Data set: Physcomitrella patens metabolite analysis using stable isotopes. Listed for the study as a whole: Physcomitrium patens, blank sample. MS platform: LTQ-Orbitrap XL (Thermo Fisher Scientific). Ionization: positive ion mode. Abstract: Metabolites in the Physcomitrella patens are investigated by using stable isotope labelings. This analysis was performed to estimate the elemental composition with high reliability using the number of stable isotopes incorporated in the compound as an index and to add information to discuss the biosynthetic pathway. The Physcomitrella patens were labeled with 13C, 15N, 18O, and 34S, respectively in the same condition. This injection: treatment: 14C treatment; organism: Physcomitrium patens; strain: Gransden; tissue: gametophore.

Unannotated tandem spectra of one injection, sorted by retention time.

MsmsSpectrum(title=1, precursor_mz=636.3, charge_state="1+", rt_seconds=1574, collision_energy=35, mz=[618.3,617.4,608.3,590.4,607.2,469.2,468.1], intensity=[100,24,14,4,4,4,3])

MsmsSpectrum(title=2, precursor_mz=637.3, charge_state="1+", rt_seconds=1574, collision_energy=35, mz=[619.3,618.4,609.3,608.2,469.3,591.3,470.3,482.3], intensity=[100,50,13,8,4,4,3,2])

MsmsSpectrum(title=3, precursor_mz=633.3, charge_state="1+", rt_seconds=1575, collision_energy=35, mz=[605.2,615.2,587.2,614.4,466.1], intensity=[100,19,4,3,3])

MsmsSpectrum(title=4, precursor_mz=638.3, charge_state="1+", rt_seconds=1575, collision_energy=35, mz=[620.2,619.2,610.3,609.3,592.2,470.3,471.3], intensity=[100,31,9,6,4,3,2])

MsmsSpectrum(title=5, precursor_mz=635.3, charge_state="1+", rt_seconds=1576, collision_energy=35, mz=[617.2,618.2,605.2,606.3,607.2,468.2,608.2,615.2,472.2,589.3,498.2,480.2,469.2,590.4], intensity=[100,54,21,12,9,6,6,5,3,3,3,2,2,2])

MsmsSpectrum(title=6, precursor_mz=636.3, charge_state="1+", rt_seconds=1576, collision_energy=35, mz=[618.3,617.4,608.3,469.3,607.2,590.4,468.2], intensity=[100,23,11,4,4,3,3])

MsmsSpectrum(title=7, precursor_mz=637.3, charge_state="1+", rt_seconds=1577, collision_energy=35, mz=[619.3,618.4,609.3,608.5,591.3,469.2,470.3], intensity=[100,18,9,4,4,3,3])

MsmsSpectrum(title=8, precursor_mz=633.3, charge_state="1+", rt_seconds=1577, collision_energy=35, mz=[605.1,615.1,587.2,466.1], intensity=[100,25,4,3])

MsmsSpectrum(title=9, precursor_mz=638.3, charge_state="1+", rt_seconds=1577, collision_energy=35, mz=[620.3,619.4,610.2,609.1,592.3,470.3,471.2], intensity=[100,47,7,5,3,3,2])

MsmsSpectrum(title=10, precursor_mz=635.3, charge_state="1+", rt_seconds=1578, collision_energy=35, mz=[617.2,618.2,605.3,606.2,468.2,607.2,615.2,472.3,608.3,498.1,480.2,469.2], intensity=[100,50,12,6,6,6,4,4,4,3,2,2])

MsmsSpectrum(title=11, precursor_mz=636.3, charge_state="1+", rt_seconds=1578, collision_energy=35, mz=[618.2,617.2,608.3,469.2,607.2,468.2,590.4,472.3,473.3], intensity=[100,30,7,4,3,3,3,3,3])

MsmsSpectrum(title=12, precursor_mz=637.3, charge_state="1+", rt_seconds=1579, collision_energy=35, mz=[619.2,618.4,609.2,470.2,608.4,469.3,591.3], intensity=[100,27,5,3,3,3,3])

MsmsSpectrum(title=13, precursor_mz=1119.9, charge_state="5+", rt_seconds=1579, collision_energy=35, mz=[1357.6,1374.5,1358.3,1085.6,1359.0,1370.0,1373.5,1362.2,1356.8,1337.0,1333.6,1371.1,1332.9,1336.0,1353.4,1284.5,1101.3,1376.8], intensity=[100,84,79,76,71,68,66,65,52,52,50,46,44,43,39,39,37,34])

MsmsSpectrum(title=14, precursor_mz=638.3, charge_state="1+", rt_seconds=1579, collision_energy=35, mz=[620.2,619.2,610.3,470.3,609.3,474.3,592.4,471.2], intensity=[100,48,4,3,3,3,3,3])

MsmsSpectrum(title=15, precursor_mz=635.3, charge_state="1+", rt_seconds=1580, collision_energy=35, mz=[617.3,618.3,616.7,468.2,472.2,605.2,615.2,607.3,606.3,589.2,469.2,480.3,498.1,608.4,590.2], intensity=[100,58,15,7,6,5,5,5,3,3,3,3,3,3,2])

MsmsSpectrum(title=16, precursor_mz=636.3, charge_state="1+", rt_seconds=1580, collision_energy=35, mz=[618.3,617.4,608.3,469.2,472.3,468.3,473.2,590.3,607.2,481.4], intensity=[100,53,6,5,4,4,3,3,3,2])

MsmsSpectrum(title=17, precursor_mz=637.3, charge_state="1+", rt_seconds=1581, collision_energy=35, mz=[619.3,618.4,609.3,469.3,473.3,470.3,591.3,608.2,474.3], intensity=[100,53,4,4,4,3,3,3,2])

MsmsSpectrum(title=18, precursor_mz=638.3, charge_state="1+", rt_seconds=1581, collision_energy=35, mz=[620.3,619.4,470.3,610.3,592.3,471.2,469.2,474.2,609.3,482.3], intensity=[100,69,4,3,3,3,2,2,2,2])

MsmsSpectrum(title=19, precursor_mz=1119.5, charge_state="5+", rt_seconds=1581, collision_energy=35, mz=[1357.5,1358.4,1336.3,1373.8,1370.5,1085.6,1362.2,1356.4,1369.2,1284.5,1352.9,1337.3,1332.1,1090.2,1329.0,1333.0,1361.3,1283.6], intensity=[100,53,44,43,39,34,34,30,30,29,29,25,23,22,22,22,21,21])

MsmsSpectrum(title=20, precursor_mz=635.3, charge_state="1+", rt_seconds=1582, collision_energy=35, mz=[617.2,618.2,468.1,615.3,472.1,607.3,589.3,469.2,480.2,605.2], intensity=[100,48,7,5,5,3,3,3,3,2])

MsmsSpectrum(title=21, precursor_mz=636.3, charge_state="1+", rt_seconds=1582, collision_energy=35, mz=[618.3,617.4,469.2,468.2,472.3,608.4,473.2,590.3,481.2,607.2,498.2], intensity=[100,66,5,4,4,3,3,3,3,2,2])

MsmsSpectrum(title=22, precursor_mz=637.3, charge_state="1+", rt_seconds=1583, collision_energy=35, mz=[619.2,618.4,470.2,591.4,469.2,617.6,609.1], intensity=[100,28,4,3,3,2,2])

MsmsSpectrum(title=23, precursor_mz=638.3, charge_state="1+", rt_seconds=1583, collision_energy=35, mz=[620.3,619.4,470.3,471.2,610.3,592.3,469.4], intensity=[100,31,3,3,3,2,2])

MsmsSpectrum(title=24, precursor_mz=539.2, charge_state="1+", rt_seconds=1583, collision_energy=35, mz=[292.2,291.2,522.1,274.3,273.2,197.1,456.2,207.1,256.2,521.4,530.8,255.2,208.3,496.4,198.2,455.1,503.6,189.1], intensity=[100,100,42,29,25,17,12,9,8,7,6,6,5,5,4,4,4,4])

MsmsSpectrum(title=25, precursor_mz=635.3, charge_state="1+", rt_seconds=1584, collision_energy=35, mz=[617.2,618.2,468.2,615.3,607.2,472.2,480.2,469.2,589.3], intensity=[100,51,6,4,3,3,3,3,2])

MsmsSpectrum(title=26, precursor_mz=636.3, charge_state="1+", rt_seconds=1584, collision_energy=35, mz=[618.3,617.4,469.4,468.4,590.4,608.2], intensity=[100,24,4,3,3,2])

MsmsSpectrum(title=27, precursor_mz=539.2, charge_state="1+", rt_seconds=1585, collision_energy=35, mz=[293.2,292.1,523.1,291.1,275.2,274.2,273.1,522.3,197.1,208.2,256.3,198.1,457.2,257.2,531.5,456.3,532.2,207.1], intensity=[100,96,77,50,33,24,15,11,9,8,7,7,6,4,4,3,3,3])

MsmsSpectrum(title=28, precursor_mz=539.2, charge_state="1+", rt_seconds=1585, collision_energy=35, mz=[292.1,291.1,522.2,273.1,274.3,521.2,197.1,207.2,256.2,456.2,255.3,198.2,530.8,504.4,216.3,496.3,189.2], intensity=[100,84,30,26,25,9,9,7,5,4,4,4,3,3,3,2,2])

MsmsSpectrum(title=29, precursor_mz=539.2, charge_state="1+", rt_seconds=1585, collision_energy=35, mz=[291.0,521.2,273.2,197.1,207.2,455.2,255.3,189.3,503.2,495.2,530.4,231.2,529.7,215.1,233.4,445.1,179.2,493.3], intensity=[100,25,21,13,11,11,6,5,5,4,4,3,3,3,2,2,2,2])

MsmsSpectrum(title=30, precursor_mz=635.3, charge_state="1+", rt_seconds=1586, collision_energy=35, mz=[617.2,618.2,468.2,607.3,615.2,480.2,498.2], intensity=[100,49,6,3,3,2,2])

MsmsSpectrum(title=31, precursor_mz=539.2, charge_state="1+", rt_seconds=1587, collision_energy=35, mz=[292.2,523.2,293.2,291.2,522.6,275.2,274.2,273.1,197.1,208.3,198.1,457.3,257.2,207.2,456.2,497.4,521.4,255.4], intensity=[100,94,72,57,35,23,21,16,9,5,5,4,4,3,3,3,3,3])

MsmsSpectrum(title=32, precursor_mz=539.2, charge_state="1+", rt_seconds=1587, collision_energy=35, mz=[292.1,291.1,522.2,274.2,273.2,197.1,456.2,521.4,207.2,256.3,504.1,255.2,198.2,208.1,530.8,531.4,215.1,496.6], intensity=[100,73,33,27,24,11,9,8,7,5,5,4,4,3,3,3,3,2])

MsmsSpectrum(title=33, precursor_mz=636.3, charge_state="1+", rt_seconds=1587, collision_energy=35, mz=[618.2,617.2,469.2,468.1,608.3,590.3], intensity=[100,38,5,4,2,2])

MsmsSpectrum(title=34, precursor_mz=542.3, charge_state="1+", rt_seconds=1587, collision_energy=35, mz=[524.3,293.1,292.1,294.2,275.2,523.5,274.2,276.3,291.2,198.2,458.3,208.2,199.2,457.0,197.1,273.1,505.9,257.2], intensity=[100,57,38,37,20,16,13,12,11,7,5,5,4,4,4,2,2,2])

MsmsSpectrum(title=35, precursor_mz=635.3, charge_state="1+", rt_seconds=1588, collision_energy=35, mz=[617.2,618.2,468.1,607.2,589.4,469.2], intensity=[100,53,8,2,2,2])

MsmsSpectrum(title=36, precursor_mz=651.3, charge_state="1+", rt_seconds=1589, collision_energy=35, mz=[633.2,414.2,514.1,632.5,496.3,605.4,623.2,277.2], intensity=[100,29,21,12,9,6,5,4])

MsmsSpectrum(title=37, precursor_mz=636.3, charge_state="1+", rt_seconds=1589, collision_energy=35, mz=[618.3,617.5,469.3,468.2,608.2,590.3,481.3], intensity=[100,44,5,5,3,3,2])

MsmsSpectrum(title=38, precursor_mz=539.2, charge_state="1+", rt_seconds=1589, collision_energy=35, mz=[523.2,292.1,293.2,291.1,522.5,274.2,275.2,197.1,273.2,198.2,207.2,457.4,208.2,456.2,189.3,199.2,257.3,190.2], intensity=[100,31,27,16,15,13,12,9,7,6,6,5,5,4,3,2,2,2])

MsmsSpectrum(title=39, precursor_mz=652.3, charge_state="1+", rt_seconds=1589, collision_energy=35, mz=[634.3,633.4,415.2,414.1,515.2,514.1,606.4,497.2,496.3,277.1,624.2], intensity=[100,31,19,16,13,10,7,6,4,3,3])

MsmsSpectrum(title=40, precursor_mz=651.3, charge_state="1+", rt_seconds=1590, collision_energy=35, mz=[633.3,634.2,414.2,631.2,632.5,514.2,415.3,496.2,515.3,605.2,277.1,497.2,606.3,623.2,513.4], intensity=[100,55,33,22,21,21,11,9,7,5,4,4,3,3,3])

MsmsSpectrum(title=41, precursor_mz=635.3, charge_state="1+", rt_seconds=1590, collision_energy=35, mz=[617.2,468.2,607.3,589.2,480.3], intensity=[100,6,3,3,2])

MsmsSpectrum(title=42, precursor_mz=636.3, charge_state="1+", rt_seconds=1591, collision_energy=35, mz=[618.3,617.4,469.2,608.3,468.2,590.3], intensity=[100,25,5,3,3,3])

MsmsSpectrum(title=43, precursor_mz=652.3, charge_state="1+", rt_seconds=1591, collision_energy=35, mz=[634.2,633.4,414.2,415.2,514.2,515.2,497.3,496.2,606.2,277.1,605.3,624.3,623.4], intensity=[100,94,26,20,20,16,7,7,6,5,4,3,2])

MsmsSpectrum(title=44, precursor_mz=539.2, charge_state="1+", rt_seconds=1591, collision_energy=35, mz=[523.2,522.6,292.2,293.3,197.2,274.2,291.2,208.2,198.1,207.2,273.2,456.3,275.3,457.3,189.1,190.2,209.3,199.1], intensity=[100,36,28,24,21,19,16,14,14,14,13,13,12,11,7,5,4,4])

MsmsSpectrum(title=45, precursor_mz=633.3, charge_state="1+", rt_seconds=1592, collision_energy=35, mz=[617.2,618.2,468.2,469.2,607.2,480.2,589.3,615.2], intensity=[100,49,9,4,3,3,2,2])

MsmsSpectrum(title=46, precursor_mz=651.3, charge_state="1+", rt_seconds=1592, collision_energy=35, mz=[633.2,414.2,632.5,514.1,496.2,605.2,277.1,623.3], intensity=[100,29,24,19,7,7,4,4])

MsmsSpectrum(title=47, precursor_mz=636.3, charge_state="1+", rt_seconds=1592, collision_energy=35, mz=[618.3,617.4,469.2,608.3,468.2,590.3], intensity=[100,31,5,4,3,3])

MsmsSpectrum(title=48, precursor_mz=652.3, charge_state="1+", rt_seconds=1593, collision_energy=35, mz=[634.2,633.4,415.2,414.2,515.2,514.1,606.3,497.2,624.2,496.2,277.1], intensity=[100,30,18,15,13,9,6,6,3,3,3])

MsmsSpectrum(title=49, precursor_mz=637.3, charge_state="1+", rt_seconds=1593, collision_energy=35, mz=[619.3,618.4,470.2,469.2,609.4,591.3,608.2], intensity=[100,41,4,4,3,3,2])

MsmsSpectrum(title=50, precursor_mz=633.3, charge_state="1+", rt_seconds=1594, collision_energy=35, mz=[617.2,618.2,468.2,607.2,469.2,480.2,589.2,605.1,498.2], intensity=[100,57,8,4,3,3,2,2,2])

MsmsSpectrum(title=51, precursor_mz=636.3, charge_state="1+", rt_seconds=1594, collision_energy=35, mz=[618.3,617.5,469.3,468.2,608.4,590.3], intensity=[100,24,5,3,3,3])

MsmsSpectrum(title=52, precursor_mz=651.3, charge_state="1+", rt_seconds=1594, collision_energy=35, mz=[633.2,414.2,632.4,514.1,496.2,605.3,623.2,277.2], intensity=[100,26,26,18,7,6,3,3])

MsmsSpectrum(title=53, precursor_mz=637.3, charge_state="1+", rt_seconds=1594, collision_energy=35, mz=[619.3,618.4,469.2,470.3,591.4,609.3], intensity=[100,37,3,3,3,3])

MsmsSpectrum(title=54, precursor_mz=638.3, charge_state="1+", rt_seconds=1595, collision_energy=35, mz=[620.2,619.4,470.2,471.3,592.3], intensity=[100,22,3,2,2])

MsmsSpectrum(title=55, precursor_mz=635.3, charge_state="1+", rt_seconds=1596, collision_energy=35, mz=[617.2,618.3,468.2,469.2,480.2,607.3], intensity=[100,50,7,2,2,2])

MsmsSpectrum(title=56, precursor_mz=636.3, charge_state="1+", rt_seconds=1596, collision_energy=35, mz=[618.3,617.2,469.3,608.3,590.3,468.2], intensity=[100,21,4,3,3,2])

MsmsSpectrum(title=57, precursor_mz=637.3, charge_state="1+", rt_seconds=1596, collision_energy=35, mz=[619.3,618.2,470.2,414.3,469.3,591.4], intensity=[100,16,3,3,3,2])

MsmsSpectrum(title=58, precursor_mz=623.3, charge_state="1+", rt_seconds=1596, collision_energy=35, mz=[605.1,587.2,468.2,577.2,460.2,486.3,442.3], intensity=[100,13,8,7,6,3,2])

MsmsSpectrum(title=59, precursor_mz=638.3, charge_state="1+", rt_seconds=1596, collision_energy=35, mz=[620.2,619.5,470.3,471.3,469.3,610.3,592.3], intensity=[100,48,4,3,2,2,2])

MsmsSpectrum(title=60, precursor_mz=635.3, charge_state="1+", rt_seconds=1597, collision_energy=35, mz=[617.3,618.2,468.2,607.4,605.3,480.2], intensity=[100,49,8,3,3,2])

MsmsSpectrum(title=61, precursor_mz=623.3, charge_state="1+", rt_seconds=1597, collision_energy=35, mz=[605.2,587.2,468.2,577.3,460.2,486.1,442.2], intensity=[100,13,7,6,6,3,3])

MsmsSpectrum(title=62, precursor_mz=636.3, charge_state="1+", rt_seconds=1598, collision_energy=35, mz=[618.2,617.4,469.2,468.2,590.3,608.3,607.3,481.2], intensity=[100,59,6,5,3,3,2,2])

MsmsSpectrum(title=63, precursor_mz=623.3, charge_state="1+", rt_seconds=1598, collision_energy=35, mz=[606.2,588.2,605.5,578.3,469.2,461.4,487.2,468.1,460.2], intensity=[100,16,16,9,7,5,3,2,2])

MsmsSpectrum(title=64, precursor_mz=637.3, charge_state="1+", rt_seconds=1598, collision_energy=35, mz=[619.3,618.4,469.3,470.2,414.3,591.3,609.2], intensity=[100,48,4,4,4,3,3])

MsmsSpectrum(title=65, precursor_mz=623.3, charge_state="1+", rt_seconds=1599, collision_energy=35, mz=[605.2,606.2,587.2,468.2,577.3,460.2,588.2,578.4,469.3,486.1,461.3], intensity=[100,45,12,9,7,6,6,4,4,4,2])

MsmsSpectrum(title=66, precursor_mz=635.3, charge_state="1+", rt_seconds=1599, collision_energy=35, mz=[617.2,468.2,607.3,589.5], intensity=[100,6,3,2])

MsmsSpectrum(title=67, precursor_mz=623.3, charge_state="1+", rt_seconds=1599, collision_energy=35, mz=[606.2,605.2,588.2,578.3,469.2,587.4,460.5,461.3,468.1,487.2,486.2], intensity=[100,30,11,7,7,5,4,4,3,2,2])

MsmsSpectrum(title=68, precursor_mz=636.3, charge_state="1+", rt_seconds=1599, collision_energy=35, mz=[618.2,617.5,469.2,608.2,468.2,590.3], intensity=[100,29,6,3,3,3])

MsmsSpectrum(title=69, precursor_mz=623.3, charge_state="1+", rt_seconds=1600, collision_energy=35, mz=[607.3,606.4,589.3,588.4,579.3,469.2,605.6,461.3,578.3,470.2,462.3,487.2,460.4], intensity=[100,93,12,11,8,7,6,6,5,5,4,3,3])

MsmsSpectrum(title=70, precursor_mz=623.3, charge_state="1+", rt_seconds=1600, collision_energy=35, mz=[605.2,606.2,587.2,468.1,460.3,577.2,588.2,486.0,469.2,578.3,461.3,442.3], intensity=[100,49,12,8,7,6,6,5,4,4,3,2])

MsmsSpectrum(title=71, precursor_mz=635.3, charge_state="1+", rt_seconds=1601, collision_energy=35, mz=[617.2,468.1,607.2,480.2,589.3], intensity=[100,6,3,2,2])

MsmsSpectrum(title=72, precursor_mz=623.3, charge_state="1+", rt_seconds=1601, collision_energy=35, mz=[606.2,605.4,588.2,578.3,469.2,461.3,468.2,587.2,460.2,487.1,486.1,577.3,443.3], intensity=[100,51,13,8,7,6,5,5,4,3,3,3,2])

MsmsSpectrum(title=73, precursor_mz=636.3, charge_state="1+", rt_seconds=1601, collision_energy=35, mz=[618.2,617.3,469.2,468.2,608.4,607.5,590.3], intensity=[100,40,4,4,3,3,2])

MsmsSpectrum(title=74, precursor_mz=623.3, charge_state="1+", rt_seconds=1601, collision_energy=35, mz=[607.2,606.2,589.2,579.3,588.3,470.1,461.3,469.2,462.4,578.3,487.2,488.2,468.4], intensity=[100,51,11,7,6,5,5,4,4,3,2,2,2])
